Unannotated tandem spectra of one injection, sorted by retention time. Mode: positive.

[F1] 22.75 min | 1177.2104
* 966.131: 11
* 1039.564: 11
* 1040.268: 49
* 1054.250: 13
* 1070.326: 10
* 1128.103: 64
* 1142.243: 100
* 1144.207: 19
* 1159.472: 7
* 1160.343: 19

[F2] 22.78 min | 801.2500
* 184.067: 100
* 185.085: 14
* 782.754: 17

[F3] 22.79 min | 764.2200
* 149.045: 45
* 151.042: 38
* 283.049: 59
* 284.049: 27
* 301.060: 48
* 343.017: 31
* 361.028: 35
* 363.026: 29
* 419.034: 34
* 639.591: 100

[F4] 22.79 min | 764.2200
* 283.072: 63
* 284.047: 36
* 285.100: 41
* 431.171: 33
* 433.143: 50
* 506.219: 45
* 507.170: 97
* 508.147: 49
* 509.163: 61
* 639.687: 100

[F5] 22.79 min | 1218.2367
* 789.689: 4
* 819.272: 100
* 820.317: 11
* 910.929: 21
* 911.862: 9

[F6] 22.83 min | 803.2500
* 184.046: 100
* 185.039: 27
* 186.084: 21
* 759.621: 24
* 760.689: 11
* 784.755: 16
* 785.849: 6

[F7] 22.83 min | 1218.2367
* 789.451: 8
* 819.015: 100
* 819.856: 10
* 910.290: 10
* 910.924: 8

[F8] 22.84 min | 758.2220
* 149.045: 63
* 221.085: 50
* 225.043: 29
* 281.052: 100
* 299.062: 77
* 341.018: 67
* 355.071: 48
* 359.029: 58
* 415.037: 59
* 429.089: 20

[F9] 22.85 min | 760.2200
* 149.045: 100
* 221.085: 53
* 281.051: 94
* 283.049: 48
* 299.062: 80
* 341.018: 50
* 343.017: 42
* 355.071: 40
* 359.029: 48
* 417.036: 55

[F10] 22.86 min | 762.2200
* 149.045: 47
* 221.085: 24
* 281.051: 32
* 283.049: 47
* 299.061: 27
* 301.060: 32
* 343.016: 32
* 361.028: 24
* 417.036: 26
* 638.586: 100

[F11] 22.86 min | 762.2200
* 281.068: 21
* 282.104: 21
* 283.054: 29
* 431.136: 24
* 433.108: 12
* 504.109: 13
* 505.169: 39
* 506.174: 31
* 507.146: 38
* 638.727: 100

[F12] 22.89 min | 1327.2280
* 1101.201: 24
* 1114.791: 13
* 1189.085: 42
* 1203.064: 23
* 1204.913: 40
* 1220.193: 12
* 1221.075: 43
* 1276.021: 12
* 1277.200: 100
* 1293.169: 36

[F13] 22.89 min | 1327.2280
* 1100.125: 44
* 1114.115: 19
* 1188.125: 90
* 1202.327: 41
* 1204.114: 69
* 1219.148: 26
* 1220.227: 97
* 1275.596: 88
* 1276.312: 100
* 1291.958: 92

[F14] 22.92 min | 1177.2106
* 1041.232: 16
* 1055.117: 6
* 1071.302: 10
* 1128.351: 8
* 1129.184: 49
* 1142.651: 10
* 1143.284: 47
* 1145.254: 14
* 1160.293: 12
* 1161.257: 100

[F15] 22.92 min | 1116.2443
* 149.044: 9
* 221.083: 12
* 250.256: 7
* 262.253: 100
* 264.269: 30
* 280.263: 8
* 594.903: 7
* 614.629: 7
* 729.918: 7
* 766.766: 7

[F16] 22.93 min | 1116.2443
* 612.690: 29
* 630.786: 39
* 993.441: 22
* 994.264: 100
* 1009.700: 55
* 1010.339: 82
* 1068.118: 48
* 1082.254: 20
* 1084.328: 21
* 1100.198: 47

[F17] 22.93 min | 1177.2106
* 826.683: 10
* 1040.067: 25
* 1053.999: 13
* 1070.198: 11
* 1089.057: 12
* 1128.228: 44
* 1142.167: 58
* 1144.150: 22
* 1159.260: 10
* 1160.223: 100

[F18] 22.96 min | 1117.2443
* 908.210: 12
* 995.314: 20
* 996.295: 95
* 1011.432: 35
* 1012.230: 100
* 1070.261: 43
* 1084.231: 21
* 1086.294: 26
* 1101.503: 23
* 1102.269: 65

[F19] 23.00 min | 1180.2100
* 846.733: 17
* 865.906: 12
* 900.083: 18
* 992.578: 13
* 1119.989: 15
* 1131.286: 35
* 1136.193: 17
* 1145.296: 18
* 1146.853: 15
* 1163.213: 100

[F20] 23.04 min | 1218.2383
* 722.108: 60
* 819.170: 66
* 827.773: 77
* 904.716: 77
* 969.039: 58
* 1027.786: 64
* 1134.948: 54
* 1160.010: 100
* 1185.455: 73
* 1202.958: 80

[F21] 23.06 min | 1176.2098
* 627.625: 18
* 824.965: 42
* 1041.063: 19
* 1057.847: 63
* 1069.902: 18
* 1071.300: 18
* 1093.466: 23
* 1129.233: 30
* 1130.819: 31
* 1142.971: 100

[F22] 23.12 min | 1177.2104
* 489.911: 85
* 760.371: 40
* 832.686: 58
* 835.599: 60
* 892.685: 42
* 955.155: 57
* 980.147: 100
* 1054.279: 54
* 1062.937: 64
* 1159.948: 76

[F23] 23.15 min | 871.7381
* 633.374: 10
* 688.620: 100
* 689.681: 16
* 811.840: 10
* 812.634: 65
* 813.748: 78
* 839.971: 11
* 853.187: 6
* 853.861: 38
* 854.951: 11

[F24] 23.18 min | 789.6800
* 184.060: 100
* 184.969: 17
* 770.717: 16
* 771.726: 8

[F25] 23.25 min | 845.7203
* 104.107: 12
* 184.074: 100
* 185.077: 7
* 264.270: 7
* 520.832: 6
* 521.331: 7
* 521.830: 12
* 522.332: 5
* 612.606: 15
* 613.610: 8

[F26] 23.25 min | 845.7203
* 184.004: 12
* 530.172: 19
* 531.093: 14
* 630.697: 29
* 631.746: 12
* 816.040: 23
* 816.747: 17
* 827.883: 22
* 836.422: 100
* 837.279: 26

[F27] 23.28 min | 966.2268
* 149.045: 77
* 221.085: 66
* 225.043: 27
* 239.095: 23
* 281.052: 17
* 400.985: 19
* 460.953: 34
* 534.971: 49
* 594.938: 62
* 668.957: 100

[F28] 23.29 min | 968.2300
* 149.045: 100
* 221.085: 68
* 225.043: 29
* 239.095: 26
* 536.970: 34
* 595.939: 23
* 596.936: 49
* 668.957: 26
* 669.957: 34
* 670.955: 96

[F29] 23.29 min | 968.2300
* 847.135: 10
* 934.350: 18
* 935.205: 100
* 950.388: 17
* 951.228: 71

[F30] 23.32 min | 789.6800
* 184.078: 100
* 185.083: 19
* 186.084: 4
* 770.828: 14
* 771.787: 12

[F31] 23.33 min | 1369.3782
* 355.107: 43
* 356.230: 27
* 429.115: 23
* 430.184: 30
* 505.191: 17
* 835.910: 23
* 1319.249: 20
* 1334.134: 46
* 1334.897: 38
* 1335.563: 100

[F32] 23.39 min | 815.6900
* 184.073: 100
* 185.061: 28
* 186.044: 8
* 797.731: 28

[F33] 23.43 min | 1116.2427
* 891.113: 10
* 905.093: 16
* 979.111: 74
* 993.134: 33
* 1009.073: 100
* 1066.316: 11
* 1067.254: 85
* 1081.094: 61
* 1083.188: 29
* 1099.078: 23

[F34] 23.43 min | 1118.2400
* 614.726: 15
* 980.215: 16
* 981.188: 68
* 995.258: 44
* 1010.529: 39
* 1011.306: 93
* 1069.216: 89
* 1083.123: 100
* 1085.223: 26
* 1101.175: 30

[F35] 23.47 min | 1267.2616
* 835.852: 12
* 1055.161: 8
* 1129.237: 12
* 1143.075: 17
* 1161.160: 14
* 1208.064: 9
* 1216.643: 22
* 1217.287: 82
* 1232.029: 13
* 1233.267: 100

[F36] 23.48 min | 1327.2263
* 1101.091: 28
* 1114.612: 15
* 1188.997: 73
* 1203.072: 43
* 1204.455: 16
* 1205.130: 99
* 1220.504: 32
* 1221.220: 98
* 1277.138: 100
* 1293.057: 94

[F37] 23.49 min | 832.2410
* 149.045: 30
* 221.085: 45
* 225.043: 18
* 281.051: 44
* 285.010: 22
* 299.062: 35
* 341.018: 23
* 355.071: 100
* 359.029: 20
* 415.037: 24

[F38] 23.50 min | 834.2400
* 149.045: 53
* 221.085: 64
* 225.043: 26
* 281.051: 52
* 285.010: 33
* 299.062: 41
* 341.018: 25
* 355.071: 100
* 356.071: 50
* 357.068: 71

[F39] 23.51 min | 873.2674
* 630.889: 16
* 690.938: 10
* 710.762: 10
* 748.744: 13
* 809.689: 10
* 813.639: 100
* 814.633: 48
* 849.234: 10
* 854.783: 24
* 855.669: 16

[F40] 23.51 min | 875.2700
* 184.040: 18
* 495.218: 11
* 692.515: 7
* 815.663: 100
* 816.746: 40
* 825.722: 6
* 835.675: 12
* 845.100: 29
* 856.976: 6
* 857.745: 15

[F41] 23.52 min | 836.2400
* 149.045: 57
* 221.085: 61
* 281.052: 41
* 283.049: 42
* 301.059: 36
* 355.071: 72
* 356.072: 51
* 357.068: 100
* 358.069: 40
* 652.600: 73

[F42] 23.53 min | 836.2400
* 281.054: 17
* 283.057: 16
* 355.057: 49
* 356.072: 48
* 357.073: 100
* 358.059: 39
* 359.067: 31
* 505.135: 17
* 776.673: 52
* 777.671: 26

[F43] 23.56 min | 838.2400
* 146.982: 22
* 632.636: 7
* 654.617: 100
* 655.623: 6
* 778.609: 57
* 779.614: 5

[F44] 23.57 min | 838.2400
* 355.114: 5
* 356.101: 7
* 357.091: 18
* 358.072: 13
* 359.067: 14
* 360.088: 5
* 778.708: 100
* 779.683: 33

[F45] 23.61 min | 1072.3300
* 355.080: 100
* 356.127: 42
* 371.092: 99
* 372.166: 45
* 373.087: 44
* 429.080: 53
* 430.089: 53
* 445.151: 95
* 446.082: 50
* 447.091: 75

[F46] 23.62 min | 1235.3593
* 429.076: 40
* 822.610: 44
* 841.475: 31
* 921.247: 33
* 1113.352: 46
* 1186.577: 35
* 1187.446: 68
* 1201.155: 100
* 1203.483: 33
* 1218.900: 32

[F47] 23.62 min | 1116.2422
* 849.836: 26
* 1009.153: 64
* 1027.195: 25
* 1028.130: 100
* 1056.138: 23
* 1067.344: 25
* 1071.790: 23
* 1081.218: 24
* 1098.305: 52
* 1099.214: 36

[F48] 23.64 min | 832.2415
* 149.045: 30
* 221.085: 43
* 225.043: 17
* 281.052: 41
* 285.010: 22
* 299.062: 35
* 341.018: 21
* 355.071: 100
* 359.029: 20
* 415.037: 23

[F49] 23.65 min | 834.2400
* 149.045: 50
* 184.074: 53
* 221.085: 60
* 225.044: 25
* 281.051: 54
* 285.010: 26
* 299.062: 43
* 355.071: 100
* 356.071: 49
* 357.068: 71

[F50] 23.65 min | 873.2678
* 562.707: 11
* 701.175: 19
* 710.633: 17
* 812.974: 29
* 813.807: 100
* 814.723: 49
* 837.735: 14
* 843.251: 16
* 854.948: 29
* 855.810: 25

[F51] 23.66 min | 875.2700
* 795.754: 5
* 815.720: 100
* 816.730: 49
* 845.248: 4
* 857.653: 10

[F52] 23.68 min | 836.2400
* 149.045: 22
* 184.074: 39
* 221.085: 23
* 281.052: 17
* 355.070: 22
* 356.072: 22
* 357.069: 44
* 652.601: 100
* 653.608: 26
* 776.594: 30

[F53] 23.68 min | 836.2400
* 283.077: 8
* 355.084: 24
* 356.060: 24
* 357.094: 46
* 358.116: 17
* 359.121: 20
* 505.309: 10
* 776.735: 100
* 777.740: 52
* 819.179: 8

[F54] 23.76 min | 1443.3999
* 357.071: 17
* 429.089: 42
* 431.177: 16
* 503.207: 38
* 823.779: 41
* 824.867: 19
* 1355.343: 15
* 1356.175: 34
* 1408.286: 50
* 1409.247: 100

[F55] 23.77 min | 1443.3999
* 355.090: 41
* 356.051: 36
* 429.167: 51
* 430.041: 32
* 503.124: 63
* 824.834: 51
* 1355.242: 36
* 1406.788: 59
* 1407.632: 71
* 1408.434: 100

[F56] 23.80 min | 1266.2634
* 823.772: 32
* 1051.401: 20
* 1070.275: 23
* 1160.199: 27
* 1178.089: 24
* 1179.064: 19
* 1179.952: 26
* 1216.203: 100
* 1231.573: 21
* 1232.307: 87

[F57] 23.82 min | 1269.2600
* 823.693: 43
* 941.239: 28
* 1162.272: 25
* 1180.859: 46
* 1182.037: 27
* 1208.850: 29
* 1210.013: 25
* 1218.380: 100
* 1233.924: 55
* 1252.005: 25

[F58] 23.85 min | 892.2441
* 149.045: 44
* 221.085: 62
* 225.043: 36
* 281.052: 48
* 285.010: 30
* 299.062: 39
* 341.019: 77
* 355.071: 100
* 359.029: 67
* 429.089: 33

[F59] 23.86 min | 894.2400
* 149.045: 64
* 221.085: 78
* 225.044: 48
* 281.052: 52
* 299.062: 47
* 341.019: 72
* 355.071: 100
* 356.071: 46
* 357.069: 53
* 359.029: 66

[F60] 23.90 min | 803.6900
* 184.065: 100
* 185.058: 15
* 784.860: 9
* 785.805: 11

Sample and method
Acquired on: LTQ Velos ETD
Run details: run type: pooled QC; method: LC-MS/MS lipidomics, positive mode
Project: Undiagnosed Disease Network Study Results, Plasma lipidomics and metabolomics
